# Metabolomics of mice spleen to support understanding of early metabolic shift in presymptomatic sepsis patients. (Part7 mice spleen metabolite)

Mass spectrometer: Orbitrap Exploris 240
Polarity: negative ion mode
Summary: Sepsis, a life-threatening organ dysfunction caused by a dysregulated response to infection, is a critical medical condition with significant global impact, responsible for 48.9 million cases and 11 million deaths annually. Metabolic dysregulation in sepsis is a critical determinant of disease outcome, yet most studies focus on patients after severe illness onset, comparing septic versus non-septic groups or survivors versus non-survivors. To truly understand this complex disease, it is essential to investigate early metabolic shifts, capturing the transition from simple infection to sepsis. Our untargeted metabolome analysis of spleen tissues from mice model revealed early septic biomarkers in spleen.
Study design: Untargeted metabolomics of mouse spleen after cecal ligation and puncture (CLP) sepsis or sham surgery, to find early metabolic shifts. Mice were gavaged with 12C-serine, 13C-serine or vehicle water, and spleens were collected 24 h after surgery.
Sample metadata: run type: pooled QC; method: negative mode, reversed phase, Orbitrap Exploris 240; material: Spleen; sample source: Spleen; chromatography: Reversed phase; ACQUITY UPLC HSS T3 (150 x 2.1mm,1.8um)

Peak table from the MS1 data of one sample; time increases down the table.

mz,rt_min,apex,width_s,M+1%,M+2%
256.911,2.13,2.7e5,8,-,-
261.910,2.13,1.9e5,8,-,-
258.909,2.13,1.7e5,8,-,-
262.087,2.13,1.5e5,4,-,-
216.919,2.13,6.4e4,7,-,-
215.920,2.13,5.4e4,8,-,-
213.889,2.15,1.7e5,8,-,-
223.918,2.15,1.5e5,9,-,-
261.073,2.15,1.2e5,4,11,-
233.947,2.15,1.2e5,8,-,-
179.928,2.15,5.5e4,8,-,-
379.877,2.16,9.3e4,4,-,-
369.848,2.16,6.6e4,5,-,-
344.055,2.16,6.4e4,4,-,-
228.099,2.17,1.2e5,4,-,-
183.848,2.17,1.2e5,7,-,-
187.109,2.17,9.1e4,4,-,-
389.053,2.17,7.7e4,4,-,-
352.013,2.20,4.5e5,4,12,30
341.984,2.20,4.4e5,5,23,55
362.042,2.20,3.7e5,5,16,-
173.093,2.20,3.4e5,4,9,-
317.044,2.20,1.5e5,4,-,-
307.016,2.20,1.3e5,4,-,-
319.045,2.20,1.3e5,5,-,-
316.036,2.20,7.8e4,4,-,-
488.158,2.20,7.5e4,3,-,-
306.008,2.20,7.5e4,5,-,-
189.858,2.20,6.7e4,8,-,-
333.089,2.20,6.3e4,4,-,-
524.135,2.20,5.6e4,3,-,-
309.014,2.20,5.6e4,4,-,-
405.975,2.25,8.0e4,5,-,-
227.894,2.28,4.1e5,7,-,-
197.902,2.28,3.9e5,7,-,-
207.837,2.28,2.6e5,6,-,-
116.929,2.28,2.0e5,53,-,-
100.934,2.28,1.2e5,5,-,-
163.847,2.28,9.8e4,5,-,-
187.874,2.28,9.7e4,5,-,-
153.913,2.28,9.2e4,7,-,-
161.850,2.28,9.1e4,6,-,-
223.902,2.28,8.1e4,6,-,-
209.834,2.28,8.0e4,6,-,-
102.934,2.28,7.9e4,58,-,-
189.871,2.28,7.3e4,6,-,-
303.913,2.28,6.6e4,8,-,-
275.919,2.28,5.5e4,5,-,-
205.840,2.29,1.9e5,6,-,-
219.845,2.29,1.5e5,12,-,-
199.899,2.29,1.1e5,7,-,-
221.842,2.29,9.4e4,11,-,-
238.875,2.29,6.3e4,5,-,-
348.859,2.30,1.9e5,123,-,-
304.869,2.32,2.3e5,24,-,-
191.020,2.32,1.1e5,7,-,-
451.905,2.33,3.2e5,4,29,-
248.976,2.33,2.1e5,4,-,-
237.055,2.33,1.6e5,4,-,-
272.909,2.33,1.4e5,4,-,-
336.992,2.33,1.4e5,4,-,-
614.838,2.33,1.2e5,4,30,-
274.906,2.33,9.5e4,4,-,-
405.899,2.33,8.3e4,4,-,-
326.964,2.33,8.3e4,4,-,-
238.948,2.33,6.8e4,4,-,-
290.971,2.33,6.8e4,4,-,-
157.931,2.33,5.6e4,7,-,-
273.917,2.34,5.2e5,3,-,-
301.982,2.34,3.7e5,4,10,12
275.913,2.34,3.5e5,3,-,-
545.063,2.34,3.1e5,3,-,-
352.022,2.34,3.1e5,3,12,-
385.983,2.34,2.7e5,3,42,32
510.005,2.34,2.3e5,3,19,-
233.953,2.34,2.3e5,3,-,-
282.937,2.34,2.2e5,4,-,-
463.999,2.34,1.5e5,3,33,-
413.064,2.34,1.4e5,3,-,-
223.924,2.34,1.3e5,4,-,-
237.940,2.34,1.2e5,3,-,-
394.016,2.34,1.1e5,3,-,-
296.923,2.34,1.1e5,3,-,-
290.987,2.34,1.1e5,3,-,-
351.933,2.34,1.1e5,3,-,-
338.971,2.34,9.6e4,4,-,-
264.013,2.34,9.2e4,4,-,-
321.929,2.34,9.1e4,3,-,-
284.934,2.34,8.2e4,4,-,-
439.904,2.34,7.8e4,4,-,-
273.987,2.34,7.5e4,3,-,-
300.935,2.34,7.4e4,3,-,-
341.993,2.34,7.3e4,3,-,-
334.977,2.34,7.1e4,4,-,-
717.884,2.34,7.1e4,4,-,-
306.952,2.34,6.8e4,3,-,-
361.961,2.34,6.8e4,3,-,-
319.928,2.34,6.5e4,3,-,-
318.929,2.34,6.1e4,4,-,-
310.964,2.34,6.0e4,3,-,-
277.910,2.34,5.5e4,3,-,-
155.874,2.35,3.6e5,10,-,-
360.953,2.35,1.4e5,4,-,-
159.869,2.35,6.8e4,7,-,-
406.959,2.35,6.7e4,4,-,-
350.925,2.35,5.4e4,5,-,-
157.872,2.36,2.5e5,10,-,-
156.895,2.36,1.0e5,121,-,-
161.894,2.36,8.5e4,121,-,-
276.139,2.36,6.8e4,4,-,-
159.894,2.38,1.2e5,121,-,-
170.833,2.38,6.3e4,11,-,-
163.847,2.39,1.4e5,6,-,-
161.850,2.39,1.3e5,6,-,-
187.874,2.39,1.3e5,6,-,-
209.834,2.39,1.1e5,6,-,-
100.934,2.39,9.5e4,4,-,-
238.875,2.39,7.6e4,6,-,-
143.884,2.39,6.5e4,6,-,-
148.879,2.39,5.9e4,7,-,-
207.837,2.40,3.1e5,6,-,-
235.076,2.40,1.4e5,4,-,-
111.020,2.46,8.7e4,2,-,-
162.839,2.47,5.2e5,9,-,-
102.949,2.47,3.4e5,27,3,-
136.910,2.47,2.1e5,9,-,-
256.955,2.47,1.2e5,31,-,-
359.996,2.47,1.2e5,4,11,15
183.848,2.47,1.2e5,10,-,-
403.105,2.47,9.7e4,3,18,-
358.107,2.47,9.3e4,4,21,29
185.845,2.47,8.2e4,9,-,-
358.988,2.47,8.0e4,4,-,-
138.907,2.47,7.2e4,8,-,-
393.076,2.47,5.8e4,3,-,-
162.893,2.52,2.0e5,121,-,-
164.895,2.52,7.7e4,121,-,-
344.866,2.52,7.6e4,29,-,-
219.845,2.56,2.2e5,79,-,-
116.928,2.56,1.6e5,5,-,-
255.822,2.57,8.3e4,30,-,-
197.808,2.57,7.2e4,27,-,-
195.811,2.57,6.2e4,24,-,-
123.878,2.57,6.1e4,12,-,-
255.906,2.62,6.9e4,4,-,-
373.890,2.62,6.1e4,4,-,-
262.929,2.63,5.2e5,4,7,33
252.900,2.63,5.0e5,4,-,-
254.897,2.63,3.1e5,4,-,-
272.958,2.63,3.1e5,4,9,-
288.877,2.63,2.0e5,4,-,-
290.874,2.63,1.8e5,4,-,-
228.968,2.63,1.6e5,4,-,-
217.931,2.63,1.5e5,4,-,-
218.939,2.63,1.4e5,4,-,-
253.909,2.63,1.3e5,4,-,-
298.906,2.63,1.2e5,4,-,-
309.990,2.63,9.4e4,3,-,-
227.960,2.63,9.1e4,4,-,-
262.015,2.63,9.1e4,4,-,-
300.903,2.63,8.4e4,4,-,-
290.010,2.63,8.0e4,4,-,-
244.963,2.63,6.8e4,4,-,-
345.966,2.63,6.6e4,3,-,-
312.912,2.63,6.3e4,4,-,-
256.894,2.63,5.4e4,4,-,-
257.819,2.64,8.2e4,27,-,-
243.062,2.64,7.0e4,5,-,-
292.871,2.64,6.9e4,4,-,-
368.158,2.64,5.8e4,5,-,-
304.145,2.67,1.5e5,5,17,-
289.068,2.67,7.6e4,5,-,-
271.057,2.67,6.5e4,6,-,-
68.996,2.69,4.8e5,10,-,-
229.874,2.69,2.1e5,88,-,-
221.842,2.69,1.3e5,87,-,-
158.893,2.69,6.9e4,121,-,-
155.874,2.71,2.7e5,77,-,-
164.836,2.71,1.8e5,9,-,-
187.861,2.71,1.7e5,7,-,-
183.848,2.71,1.3e5,9,-,-
189.858,2.71,9.2e4,9,-,-
257.914,2.71,8.6e4,90,-,-
240.855,2.71,6.6e4,9,-,-
160.842,2.72,5.1e5,9,3,-
134.865,2.72,4.8e5,18,-,-
126.881,2.72,2.5e5,9,-,-
170.871,2.72,2.0e5,9,-,-
136.863,2.72,1.8e5,18,-,-
157.872,2.72,1.8e5,98,-,-
128.878,2.72,1.6e5,8,-,-
172.868,2.72,1.5e5,9,-,-
358.107,2.72,1.2e5,5,16,22
403.105,2.72,1.2e5,5,19,-
180.973,2.72,9.7e4,59,-,-
238.858,2.72,8.9e4,8,-,-
231.871,2.72,8.4e4,88,-,-
153.900,2.72,6.7e4,8,-,-
197.890,2.72,6.5e4,10,-,-
393.076,2.72,5.5e4,4,-,-
